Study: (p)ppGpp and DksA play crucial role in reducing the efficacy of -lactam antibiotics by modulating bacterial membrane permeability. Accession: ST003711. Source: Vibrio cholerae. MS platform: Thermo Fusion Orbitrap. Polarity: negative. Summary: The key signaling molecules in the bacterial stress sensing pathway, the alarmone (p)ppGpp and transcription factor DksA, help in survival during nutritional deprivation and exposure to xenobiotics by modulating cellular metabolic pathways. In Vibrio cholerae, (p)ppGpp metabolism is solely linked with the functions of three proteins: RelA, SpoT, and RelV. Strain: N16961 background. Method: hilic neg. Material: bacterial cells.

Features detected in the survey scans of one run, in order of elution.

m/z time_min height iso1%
305.0821 0.14 2.1e4 -
222.8503 0.14 1.2e4 -
218.9598 0.14 9.9e3 -
161.8423 0.14 8.9e3 -
490.5912 0.14 5.5e3 -
208.9310 0.14 5.4e3 -
244.8898 0.14 5.0e3 -
160.8436 0.17 1.1e4 -
184.8864 0.17 8.4e3 -
186.8835 0.17 7.7e3 -
348.7991 0.17 5.5e3 -
158.8466 0.20 1.6e4 -
213.0557 0.20 1.6e4 -
220.8533 0.20 1.5e4 -
432.6714 0.26 4.8e3 -
430.6741 0.29 6.0e3 -
522.6671 0.29 5.4e3 -
344.9313 0.29 5.3e3 -
187.8609 0.29 5.0e3 -
442.7004 0.32 4.9e3 -
154.0369 0.35 5.6e3 -
562.4841 0.35 5.4e3 -
93.0092 0.35 5.3e3 -
294.8354 0.38 5.4e3 -
291.0276 0.41 4.7e3 -
692.4076 0.47 5.8e3 -
542.7249 0.47 5.0e3 -
70.9459 0.47 4.9e3 -
994.1002 0.49 4.8e3 -
169.8767 0.52 7.6e3 -
102.0640 0.55 7.0e3 -
143.9913 0.55 5.3e3 -
504.6067 0.55 5.1e3 -
420.9651 0.55 4.9e3 -
558.7380 0.55 4.8e3 -
608.6262 0.55 4.7e3 -
578.5865 0.58 6.1e3 -
267.2332 0.58 5.9e3 -
155.9110 0.58 5.1e3 -
394.8595 0.58 4.9e3 -
443.1998 0.58 4.9e3 -
164.8366 0.61 3.1e4 -
232.9248 0.61 5.1e3 -
378.7968 0.61 5.0e3 -
784.2824 0.61 5.0e3 -
356.8359 0.64 5.4e3 -
500.6201 0.64 4.8e3 -
368.8568 0.67 5.2e3 -
164.8394 0.70 1.3e4 -
169.8771 0.70 7.0e3 -
357.7189 0.70 5.9e3 -
372.6898 0.70 5.5e3 -
544.7225 0.70 5.2e3 -
482.8079 0.70 5.2e3 -
422.7375 0.70 4.8e3 -
85.9994 0.73 4.8e3 -
177.9030 0.79 9.6e3 -
838.2470 0.79 6.2e3 -
190.8611 0.79 5.9e3 -
328.7490 0.79 5.8e3 -
588.5680 0.79 5.3e3 -
116.0351 0.79 5.2e3 -
600.4747 0.79 4.9e3 -
217.0031 0.82 4.0e4 -
117.9285 0.82 2.9e4 -
115.9205 0.82 2.7e4 -
99.9256 0.82 1.6e4 -
194.9058 0.82 1.3e4 -
114.9339 0.82 9.4e3 -
118.9267 0.82 5.7e3 -
489.2776 0.85 5.4e4 39
259.8164 0.85 2.1e4 -
391.1563 0.88 5.5e4 -
367.2312 0.88 4.5e4 -
399.1169 0.88 3.8e4 -
381.2466 0.88 3.8e4 -
661.4391 0.88 3.4e4 -
341.1797 0.88 2.9e4 -
471.2670 0.88 2.5e4 -
307.1951 0.88 2.4e4 -
407.1874 0.88 1.5e4 -
433.2150 0.88 1.3e4 -
317.1392 0.88 7.9e3 -
337.1846 0.91 5.7e4 -
409.1457 0.91 5.2e4 -
153.8685 0.91 4.6e4 -
363.1249 0.91 3.9e4 -
469.2842 0.91 3.2e4 -
349.1090 0.91 2.5e4 -
395.1301 0.91 1.4e4 -
284.1745 0.91 1.1e4 -
441.2527 0.94 5.0e4 -
323.1689 0.94 4.0e4 -
743.4878 0.97 2.8e4 -
672.4551 0.97 2.6e4 73
663.4246 1.00 4.4e4 -
762.4999 1.00 1.2e4 -
327.2544 1.03 4.4e4 -
616.4700 1.03 4.1e4 -
627.5204 1.03 3.8e4 -
655.5518 1.03 3.8e4 -
285.2435 1.03 1.8e4 -
315.2542 1.05 5.6e4 -
355.2079 1.05 5.0e4 -
617.4192 1.05 4.7e4 -
431.3372 1.05 3.3e4 -
845.6590 1.05 2.4e4 -
467.2439 1.05 1.9e4 -
91.0219 1.05 1.4e4 -
311.1633 1.08 5.5e4 -
273.2073 1.08 4.6e4 -
313.2387 1.08 4.2e4 -
117.9285 1.08 3.8e4 -
617.2232 1.08 2.0e4 -
241.0566 1.12 4.5e4 -
430.3532 1.12 4.4e4 -
551.2415 1.12 4.1e4 -
221.1548 1.12 3.1e4 -
827.4275 1.12 2.9e4 -
871.4751 1.12 1.9e4 -
227.1661 1.12 1.8e4 -
257.2121 1.12 1.4e4 -
302.2339 1.14 4.3e4 -
270.2077 1.14 3.5e4 -
529.2441 1.14 3.5e4 -
179.0713 1.14 3.1e4 -
185.1547 1.14 3.0e4 -
224.0281 1.14 2.7e4 -
367.2127 1.14 2.1e4 -
182.0459 1.17 5.5e4 -
166.0404 1.17 4.6e4 -
547.2545 1.17 3.4e4 -
225.1497 1.17 2.0e4 -
531.2598 1.17 2.0e4 -
225.0253 1.17 1.7e4 -
169.0870 1.17 1.6e4 -
162.0559 1.17 1.4e4 -
283.1917 1.17 1.2e4 -
195.8108 1.20 5.4e4 -
445.1868 1.20 4.8e4 -
219.1058 1.20 3.4e4 -
199.8050 1.20 3.2e4 -
126.0170 1.20 3.1e4 -
132.9000 1.20 2.7e4 -
567.2355 1.20 2.6e4 -
136.0402 1.20 2.4e4 -
137.8917 1.20 2.0e4 -
505.2080 1.23 4.6e4 -
110.8988 1.23 4.3e4 -
152.0352 1.23 3.7e4 -
135.0450 1.23 3.4e4 -
285.2073 1.23 3.0e4 -
155.0712 1.23 2.9e4 -
660.9577 1.23 1.8e4 -
153.0192 1.23 1.8e4 -
115.0035 1.23 1.4e4 -
141.0920 1.23 1.3e4 -
315.1451 1.23 1.2e4 -
150.0018 1.23 1.1e4 -
387.2026 1.23 8.7e3 -
215.1289 1.23 8.5e3 -
359.1713 1.23 7.8e3 -
742.5397 1.26 5.0e4 -
129.0919 1.26 4.8e4 -
453.2263 1.26 4.5e4 -
200.0928 1.26 3.0e4 -
317.1607 1.26 2.9e4 -
113.0606 1.26 2.6e4 -
305.1607 1.26 2.6e4 -
185.0819 1.26 2.4e4 -
199.1340 1.26 2.3e4 -
363.2027 1.26 2.2e4 -
259.1552 1.26 2.0e4 -
99.0450 1.26 2.0e4 -
744.4819 1.26 1.9e4 -
375.2028 1.26 1.9e4 -
257.1759 1.26 1.7e4 -
289.1658 1.26 1.6e4 -
317.1971 1.26 1.5e4 -
331.1765 1.26 1.4e4 -
243.1239 1.26 1.2e4 -
241.1446 1.26 1.1e4 -
373.1871 1.26 9.5e3 -
345.1921 1.26 8.1e3 -
139.9754 1.26 6.9e3 -
177.0556 1.29 2.2e4 -
173.1182 1.29 2.0e4 -
159.1025 1.29 2.0e4 -
185.1182 1.29 1.9e4 -
257.1395 1.29 1.7e4 -
700.4921 1.29 1.6e4 -
273.1345 1.29 1.3e4 -
259.1189 1.29 1.2e4 -
227.1290 1.29 1.2e4 -
275.1502 1.29 1.1e4 -
261.1345 1.29 1.1e4 -
532.2653 1.29 1.1e4 -
303.1815 1.29 9.5e3 -
127.0763 1.29 8.6e3 -
317.1259 1.29 8.6e3 -
299.1501 1.29 7.9e3 -
343.2128 1.29 7.7e3 -
126.0017 1.32 4.4e4 -
704.4878 1.32 4.0e4 44
436.2412 1.32 3.7e4 43
702.4719 1.32 3.6e4 -
241.0732 1.32 3.4e4 -
407.2206 1.32 3.2e4 -
576.2710 1.32 2.7e4 -
674.4774 1.32 2.6e4 45
145.0504 1.32 2.5e4 -
80.9166 1.32 2.5e4 -
435.2519 1.32 2.4e4 -
676.4565 1.32 2.4e4 -
78.9187 1.32 2.2e4 -
534.2243 1.32 2.2e4 -
313.1293 1.32 2.1e4 -
730.5033 1.32 2.1e4 -
199.0976 1.32 1.7e4 -
145.0868 1.32 1.7e4 -
676.4930 1.32 1.5e4 -
215.0926 1.32 1.0e4 -
141.9967 1.32 9.5e3 -
151.0430 1.32 6.9e3 -
314.2087 1.35 5.3e4 -
224.1657 1.35 3.1e4 -
161.0818 1.35 2.8e4 -
158.0610 1.35 2.7e4 -
702.5082 1.35 2.6e4 -
172.0978 1.35 2.5e4 -
784.4539 1.35 2.3e4 39
526.2111 1.35 1.8e4 -
172.0403 1.35 1.5e4 -
524.1954 1.35 1.5e4 -
760.4542 1.35 1.4e4 -
171.0661 1.35 1.0e4 -
758.4385 1.35 9.4e3 -
840.4802 1.35 9.2e3 -
158.0821 1.35 7.8e3 -
164.0716 1.35 7.6e3 -
88.0038 1.35 6.8e3 -
157.9941 1.38 4.5e4 -
232.9755 1.38 4.4e4 -
762.4252 1.38 4.0e4 41
117.0555 1.38 3.3e4 -
328.2244 1.38 3.1e4 -
350.1854 1.38 2.8e4 -
201.0255 1.38 2.5e4 -
234.9759 1.38 2.5e4 -
760.4098 1.38 2.3e4 -
691.5131 1.38 1.8e4 -
157.0505 1.38 1.7e4 -
736.4096 1.38 1.4e4 -
83.0500 1.38 1.4e4 -
190.0543 1.38 1.2e4 -
924.4867 1.38 1.1e4 -
158.9950 1.38 1.1e4 -
236.9713 1.38 1.1e4 -
873.4905 1.38 1.1e4 -
342.0879 1.38 1.0e4 -
500.6579 1.38 9.8e3 -
130.0872 1.38 9.7e3 -
114.0559 1.38 9.3e3 -
399.2615 1.38 8.6e3 -
158.0457 1.38 8.3e3 -
85.0293 1.38 8.2e3 -
187.0099 1.38 7.5e3 -
159.0662 1.38 6.8e3 -
124.0402 1.38 6.4e3 -
174.0230 1.41 5.1e4 -
162.0784 1.41 4.3e4 -
134.0471 1.41 3.6e4 -
133.0505 1.41 3.5e4 -
340.1264 1.41 3.5e4 -
202.9874 1.41 3.2e4 -
958.5188 1.41 2.8e4 93
145.0141 1.41 1.8e4 -
91.0035 1.41 1.7e4 -
112.9879 1.41 1.7e4 -
179.0381 1.41 1.5e4 -
119.0168 1.41 1.3e4 -
130.0331 1.41 8.8e3 -
227.0050 1.41 8.3e3 -
116.0715 1.41 7.9e3 -
95.0249 1.41 7.2e3 -
167.8775 1.41 6.1e3 -
140.0352 1.41 4.9e3 -
132.9463 1.44 5.4e4 -
118.9306 1.44 5.2e4 -
143.9155 1.44 5.0e4 -
118.9181 1.44 4.0e4 -
99.9256 1.44 2.7e4 -
294.1210 1.44 2.5e4 -
356.1037 1.44 2.1e4 -
116.9723 1.44 1.7e4 -
134.9432 1.44 1.5e4 -
120.9276 1.44 1.4e4 -
296.0824 1.44 1.4e4 -
257.0781 1.44 1.2e4 -
293.1797 1.44 1.2e4 -
102.9566 1.44 1.1e4 -
303.0835 1.44 1.1e4 -
290.8403 1.44 1.0e4 -
106.0409 1.44 9.1e3 -
131.0348 1.44 8.7e3 -
93.0344 1.44 8.5e3 -
71.0136 1.44 8.4e3 -
218.9598 1.44 8.1e3 -
391.0212 1.44 8.0e3 -
140.9860 1.44 6.1e3 -
155.0016 1.47 4.2e4 -
317.0992 1.47 3.0e4 -
138.0559 1.47 2.9e4 -
135.9023 1.47 2.2e4 -
135.9208 1.47 1.8e4 -
98.9667 1.47 1.7e4 -
213.8799 1.47 1.6e4 -
109.0406 1.47 1.1e4 -
118.9268 1.47 1.1e4 -
320.0737 1.47 9.9e3 -
686.9730 1.47 7.8e3 -
118.9694 1.47 6.9e3 -
234.1582 1.47 6.8e3 -
91.0300 1.47 6.1e3 -
96.0089 1.47 6.0e3 -
248.9735 1.47 5.6e3 -
316.7230 1.50 5.7e4 -
480.5622 1.50 5.2e4 -
96.9696 1.50 5.0e4 -
484.5567 1.50 4.2e4 -
117.9285 1.50 4.0e4 -
318.7202 1.50 4.0e4 -
556.4920 1.50 3.5e4 -
558.4894 1.50 3.1e4 -
201.8020 1.50 3.1e4 -
554.4948 1.50 2.8e4 -
466.5854 1.50 2.8e4 -
540.5180 1.50 2.6e4 -
390.6557 1.50 2.5e4 -
464.5881 1.50 2.5e4 -
154.8686 1.50 2.3e4 -
392.6527 1.50 2.2e4 -
632.4214 1.50 2.0e4 -
706.3546 1.50 2.0e4 -
560.4867 1.50 2.0e4 -
616.4479 1.50 2.0e4 -
486.5543 1.50 1.8e4 -
704.3574 1.50 1.8e4 -
542.5153 1.50 1.7e4 -
114.9339 1.50 1.7e4 -
468.5827 1.50 1.7e4 -
119.9468 1.50 1.6e4 -
193.8156 1.50 1.6e4 -
157.8625 1.50 1.6e4 -
156.8658 1.50 1.5e4 -
244.7876 1.50 1.5e4 -
614.4505 1.50 1.5e4 -
688.3835 1.50 1.4e4 -
320.7175 1.50 1.4e4 -
708.3518 1.50 1.3e4 -
628.4275 1.50 1.2e4 -
634.4193 1.50 1.2e4 -
702.3604 1.50 1.1e4 -
134.8660 1.50 6.9e3 -
213.1860 1.50 5.8e3 -
408.6269 1.53 5.5e4 -
406.6296 1.53 5.5e4 -
166.8349 1.53 5.0e4 -
336.6915 1.53 4.7e4 -
164.8378 1.53 3.4e4 -
166.8365 1.53 3.1e4 -
314.7260 1.53 3.0e4 -
410.6242 1.53 2.8e4 -
166.9837 1.53 2.8e4 -
242.7903 1.53 2.7e4 -
231.0446 1.53 2.6e4 -
168.8320 1.53 2.6e4 -
404.6324 1.53 2.4e4 -
262.7589 1.53 2.2e4 -
630.4250 1.53 2.1e4 -
240.7933 1.53 2.0e4 -
96.9219 1.53 2.0e4 -
478.5649 1.53 1.9e4 -
220.0286 1.53 1.8e4 -
192.0336 1.53 1.5e4 -
138.8899 1.53 1.5e4 -
166.8605 1.53 1.5e4 -
336.1699 1.53 1.4e4 -
279.1483 1.53 1.3e4 -
185.0568 1.53 1.2e4 -
671.4663 1.53 1.1e4 -
155.9110 1.53 1.0e4 -
221.9706 1.53 9.6e3 -
338.6890 1.53 9.4e3 -
166.8331 1.53 9.3e3 -
163.8393 1.53 8.6e3 -
366.1804 1.53 8.6e3 -
208.0615 1.53 7.8e3 -
114.0195 1.53 7.2e3 -
646.4540 1.53 7.0e3 -
